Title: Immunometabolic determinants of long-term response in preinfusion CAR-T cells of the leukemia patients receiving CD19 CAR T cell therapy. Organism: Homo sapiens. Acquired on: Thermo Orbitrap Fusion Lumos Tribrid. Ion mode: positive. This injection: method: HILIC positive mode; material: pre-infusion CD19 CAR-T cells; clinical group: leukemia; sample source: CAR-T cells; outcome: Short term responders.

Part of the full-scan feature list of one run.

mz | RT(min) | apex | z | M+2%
368.0229 | 8.96 | 3.0e5 | - | -
275.9346 | 8.96 | 2.6e5 | - | -
306.0756 | 8.96 | 1.5e5 | - | -
116.0342 | 8.96 | 1.3e5 | - | -
384.0260 | 8.96 | 1.3e5 | - | -
227.1140 | 8.96 | 1.2e5 | - | -
465.9999 | 8.96 | 9.4e4 | - | -
260.0531 | 8.96 | 9.1e4 | - | -
174.1237 | 8.97 | 3.2e5 | - | -
332.8850 | 8.97 | 3.0e5 | - | -
346.9100 | 8.97 | 1.1e5 | - | -
180.0881 | 8.98 | 5.2e5 | - | -
687.1165 | 8.98 | 2.1e5 | - | -
231.0977 | 8.98 | 3.1e5 | - | -
83.0603 | 8.99 | 5.4e5 | - | -
131.1178 | 9.00 | 9.6e5 | - | -
546.0451 | 9.00 | 4.1e5 | 1 | -
727.1226 | 9.00 | 3.2e5 | 1 | -
568.0269 | 9.00 | 2.4e5 | 1 | -
522.0086 | 9.00 | 2.1e5 | - | -
506.0058 | 9.00 | 2.1e5 | - | -
395.0710 | 9.00 | 1.7e5 | - | -
153.0407 | 9.00 | 1.7e5 | - | -
473.1196 | 9.00 | 1.5e5 | - | -
380.0602 | 9.00 | 1.5e5 | - | -
601.9751 | 9.00 | 1.1e5 | - | -
442.0427 | 9.00 | 1.1e5 | - | -
623.9567 | 9.00 | 1.0e5 | - | -
363.0575 | 9.00 | 1.0e5 | - | -
546.1106 | 9.00 | 9.1e4 | - | -
115.0865 | 9.01 | 7.1e5 | - | -
396.0552 | 9.01 | 2.4e5 | - | -
408.0292 | 9.01 | 2.1e5 | - | -
749.1041 | 9.01 | 9.3e4 | - | -
87.0916 | 9.02 | 4.5e5 | - | -
178.2822 | 9.02 | 1.2e5 | - | -
355.0918 | 9.02 | 1.0e5 | - | -
308.0645 | 9.02 | 9.8e4 | - | -
305.0010 | 9.02 | 9.8e4 | - | -
283.0189 | 9.03 | 4.0e5 | - | -
431.0727 | 9.03 | 2.5e5 | - | -
145.0496 | 9.03 | 1.3e5 | - | -
330.0463 | 9.03 | 1.1e5 | - | -
243.0266 | 9.04 | 4.2e5 | - | -
336.1404 | 9.04 | 3.5e5 | 1 | -
111.0552 | 9.04 | 2.7e5 | - | -
344.1188 | 9.04 | 1.8e5 | - | -
205.0818 | 9.04 | 1.7e5 | - | -
358.1223 | 9.04 | 1.0e5 | - | -
345.1058 | 9.04 | 9.3e4 | - | -
97.0283 | 9.05 | 8.6e5 | - | -
501.0592 | 9.05 | 3.9e5 | - | -
261.0302 | 9.05 | 2.4e5 | - | -
465.1034 | 9.05 | 1.9e5 | - | -
744.1577 | 9.05 | 1.8e5 | - | -
274.1035 | 9.05 | 1.4e5 | - | -
563.0811 | 9.05 | 1.3e5 | - | -
541.0989 | 9.05 | 1.2e5 | - | -
593.0190 | 9.05 | 1.0e5 | - | -
403.0824 | 9.06 | 7.4e5 | 1 | -
513.0149 | 9.06 | 3.3e5 | - | -
722.1761 | 9.06 | 3.2e5 | 1 | -
761.1925 | 9.06 | 3.1e5 | 1 | -
154.0444 | 9.06 | 2.0e5 | - | -
505.0845 | 9.06 | 1.5e5 | - | -
664.1159 | 9.06 | 1.5e5 | - | -
515.0104 | 9.06 | 1.4e5 | - | -
763.1573 | 9.06 | 1.0e5 | - | -
492.1559 | 9.07 | 7.3e5 | 1 | -
210.9931 | 9.07 | 4.7e5 | - | -
124.9998 | 9.07 | 3.9e5 | - | -
506.1715 | 9.07 | 2.2e5 | - | -
495.0422 | 9.07 | 1.7e5 | - | -
265.0919 | 9.07 | 1.6e5 | - | -
734.2558 | 9.07 | 1.6e5 | - | -
755.1758 | 9.07 | 1.5e5 | - | -
374.1296 | 9.07 | 1.5e5 | - | -
196.0816 | 9.07 | 1.5e5 | - | -
99.0440 | 9.07 | 1.4e5 | - | -
682.1701 | 9.07 | 1.1e5 | - | -
95.2761 | 9.07 | 1.1e5 | - | -
335.0950 | 9.08 | 9.1e5 | 1 | -
404.1763 | 9.08 | 6.9e5 | 1 | -
174.0761 | 9.08 | 5.4e5 | - | -
73.0284 | 9.08 | 4.8e5 | - | -
305.0846 | 9.08 | 4.0e5 | - | -
156.0420 | 9.08 | 3.9e5 | - | -
300.1291 | 9.08 | 3.6e5 | - | -
295.1026 | 9.08 | 3.1e5 | - | -
103.0389 | 9.08 | 2.9e5 | - | -
143.0339 | 9.08 | 2.6e5 | - | -
773.1481 | 9.08 | 2.0e5 | - | -
415.0381 | 9.08 | 1.9e5 | - | -
390.1604 | 9.08 | 1.8e5 | - | -
417.1717 | 9.08 | 1.6e5 | - | -
365.1265 | 9.08 | 1.6e5 | - | -
468.0566 | 9.08 | 1.5e5 | - | -
514.1531 | 9.08 | 1.5e5 | - | -
328.1239 | 9.08 | 1.4e5 | - | -
95.2742 | 9.08 | 1.2e5 | - | -
81.0334 | 9.08 | 1.0e5 | - | -
322.0704 | 9.08 | 1.0e5 | - | -
425.0624 | 9.08 | 9.2e4 | - | -
252.0197 | 9.09 | 8.3e5 | 1 | -
276.1191 | 9.09 | 7.2e5 | 1 | -
161.0444 | 9.09 | 3.7e5 | - | -
582.0607 | 9.09 | 2.9e5 | 1 | -
229.0038 | 9.09 | 2.9e5 | - | -
87.0440 | 9.09 | 2.8e5 | - | -
178.2853 | 9.09 | 2.3e5 | - | -
214.0921 | 9.09 | 2.2e5 | - | -
72.0807 | 9.09 | 1.7e5 | - | -
113.0232 | 9.09 | 1.6e5 | - | -
247.0939 | 9.09 | 1.4e5 | - | -
186.9932 | 9.09 | 1.3e5 | - | -
163.0600 | 9.09 | 1.2e5 | - | -
130.0974 | 9.10 | 1.0e6 | - | -
228.0198 | 9.10 | 5.1e5 | - | -
98.9841 | 9.10 | 3.7e5 | - | -
122.0812 | 9.10 | 2.3e5 | - | -
278.0635 | 9.10 | 1.4e5 | - | -
333.0793 | 9.10 | 1.2e5 | - | -
701.0980 | 9.10 | 1.1e5 | - | -
219.0054 | 9.10 | 1.1e5 | - | -
202.0886 | 9.10 | 9.1e4 | - | -
261.0372 | 9.11 | 2.8e5 | - | -
556.0568 | 9.11 | 2.0e5 | - | -
235.0926 | 9.11 | 1.8e5 | - | -
584.1407 | 9.11 | 1.4e5 | - | -
522.1195 | 9.11 | 1.2e5 | - | -
115.0865 | 9.12 | 6.6e5 | - | -
170.0576 | 9.12 | 1.9e5 | - | -
158.0924 | 9.12 | 1.8e5 | - | -
402.0562 | 9.12 | 1.7e5 | - | -
641.1568 | 9.12 | 1.3e5 | - | -
555.2116 | 9.12 | 1.2e5 | - | -
479.0649 | 9.12 | 1.1e5 | - | -
381.0633 | 9.12 | 9.1e4 | - | -
176.1159 | 9.12 | 2.3e5 | - | -
544.1013 | 9.12 | 1.5e5 | - | -
283.0455 | 9.13 | 5.7e5 | - | -
127.0978 | 9.13 | 3.6e5 | - | -
197.1009 | 9.13 | 2.5e5 | - | -
80.1309 | 9.13 | 2.4e5 | - | -
292.1142 | 9.13 | 1.3e5 | - | -
511.0967 | 9.13 | 1.3e5 | - | -
174.0874 | 9.13 | 1.2e5 | - | -
377.0606 | 9.13 | 1.1e5 | - | -
96.0443 | 9.14 | 4.8e5 | - | -
380.0604 | 9.14 | 3.3e5 | - | -
603.2621 | 9.14 | 2.8e5 | 1 | -
310.0090 | 9.14 | 1.0e5 | - | -
295.0780 | 9.14 | 1.0e5 | - | -
405.0096 | 9.15 | 3.5e5 | 1 | -
90.0913 | 9.15 | 3.3e5 | - | -
782.1994 | 9.15 | 1.2e5 | - | -
476.0928 | 9.15 | 1.2e5 | - | -
318.1298 | 9.15 | 1.1e5 | - | -
505.2238 | 9.15 | 9.5e4 | - | -
138.0549 | 9.16 | 8.4e5 | 1 | -
186.0762 | 9.16 | 6.5e5 | 1 | -
426.9915 | 9.16 | 5.1e5 | 1 | -
144.0656 | 9.16 | 3.2e5 | - | -
546.0285 | 9.16 | 3.0e5 | - | -
357.0558 | 9.16 | 2.2e5 | - | -
273.0371 | 9.16 | 1.5e5 | - | -
625.1151 | 9.16 | 1.5e5 | - | -
168.0655 | 9.16 | 1.2e5 | - | -
204.0866 | 9.17 | 9.7e5 | 1 | -
630.0706 | 9.17 | 8.2e5 | 1 | 6
749.1073 | 9.17 | 3.8e5 | 1 | -
652.0525 | 9.17 | 1.7e5 | - | -
98.0600 | 9.17 | 1.2e5 | - | -
754.1939 | 9.17 | 9.1e4 | - | -
130.0862 | 9.18 | 6.5e5 | 1 | -
482.1981 | 9.18 | 3.5e5 | 1 | -
111.0552 | 9.18 | 2.8e5 | - | -
771.0890 | 9.18 | 9.5e4 | - | -
246.1562 | 9.19 | 1.0e6 | 1 | -
83.0603 | 9.19 | 4.9e5 | - | -
87.0917 | 9.19 | 4.8e5 | - | -
588.0867 | 9.19 | 3.5e5 | 1 | -
469.0496 | 9.19 | 3.4e5 | - | -
84.0807 | 9.19 | 3.1e5 | - | -
319.0725 | 9.19 | 2.2e5 | - | -
262.1034 | 9.19 | 1.2e5 | - | -
120.9661 | 9.19 | 9.4e4 | - | -
110.0712 | 9.20 | 2.2e5 | - | -
368.0231 | 9.20 | 1.2e5 | - | -
299.9702 | 9.20 | 9.5e4 | - | -
225.0161 | 9.21 | 1.7e5 | - | -
615.1544 | 9.21 | 4.5e5 | 1 | -
156.0768 | 9.22 | 8.3e5 | - | -
116.0706 | 9.22 | 4.0e5 | - | -
127.0390 | 9.22 | 1.4e5 | - | -
338.0766 | 9.22 | 1.2e5 | - | -
637.1357 | 9.22 | 1.1e5 | - | -
322.0706 | 9.23 | 7.6e5 | 1 | -
133.0971 | 9.23 | 3.4e5 | - | -
344.0589 | 9.23 | 2.6e5 | - | -
